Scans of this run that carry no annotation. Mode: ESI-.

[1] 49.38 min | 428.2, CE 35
strong (>30%): 324.2

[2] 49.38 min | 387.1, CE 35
strong (>30%): 225.1 341.1 343.1 369.2
medium (5-30%): 179.0 290.9 297.1 326.9 342.3 345.2 357.2 367.2
weak (<5%): 161.0 263.1 267.1 310.2 313.4 315.2 344.0 351.2 359.2 368.4

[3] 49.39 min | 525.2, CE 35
strong (>30%): 327.2
medium (5-30%): 275.1 333.2 347.9 351.3 366.9 369.6 389.4 397.6 404.1 435.2 474.3 479.3 480.3 481.2 494.7 497.2 505.2 507.2
weak (<5%): 345.1 405.2 498.2

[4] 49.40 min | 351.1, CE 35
strong (>30%): 305.1
medium (5-30%): 173.0 323.2
weak (<5%): 178.9 291.2 306.9 314.6 333.3

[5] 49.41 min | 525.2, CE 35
strong (>30%): 327.2 481.3
medium (5-30%): 178.8 293.7 300.9 379.4 429.3 436.4 464.9 469.2 471.4 479.1 489.1 498.4 507.1 508.2
weak (<5%): 303.2 344.2 345.3 399.0 451.3 495.2

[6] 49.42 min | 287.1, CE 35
strong (>30%): 256.1 257.1 269.0
medium (5-30%): 125.0 243.1 258.1
weak (<5%): 97.0 143.0 161.0 179.1 185.0 197.0 239.1 241.1 242.1 287.1

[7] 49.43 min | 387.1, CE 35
strong (>30%): 225.1 341.2 343.0 369.2
medium (5-30%): 161.0 263.0 297.0 327.2
weak (<5%): 141.1 171.1 179.0 181.1 199.2 211.3 233.1 267.6 268.9 287.2 315.2 346.9 378.0 385.0

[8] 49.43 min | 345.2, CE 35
strong (>30%): 143.0 144.0 255.1 256.2 327.3 328.2 329.2
medium (5-30%): 100.9 113.1 113.9 160.9 162.1 183.0 184.0 185.1 287.0 300.1 301.2 302.2 309.2
weak (<5%): 246.1 273.2

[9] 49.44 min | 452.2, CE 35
strong (>30%): 408.3
weak (<5%): 434.2

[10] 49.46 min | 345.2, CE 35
strong (>30%): 143.0 255.2 327.2
medium (5-30%): 100.9 112.9 161.0 183.0 301.3 326.6
weak (<5%): 285.1 299.2

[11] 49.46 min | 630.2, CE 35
strong (>30%): 468.3 469.4 494.3 495.3
medium (5-30%): 332.3 358.2
weak (<5%): 333.4 359.3 520.3

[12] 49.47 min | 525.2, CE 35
strong (>30%): 327.4 343.2 480.9 506.9
medium (5-30%): 265.4 302.7 309.2 351.4 362.7 396.9 417.1 429.2 430.5 434.8 435.7 442.0 463.0 471.4 497.3 500.4 507.8 510.2

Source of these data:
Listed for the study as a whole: food metagenome, blank sample
Mass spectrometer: LTQ-FT (Thermo Fisher Scientific)
Sample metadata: organism: food metagenome; food: Honey
Title: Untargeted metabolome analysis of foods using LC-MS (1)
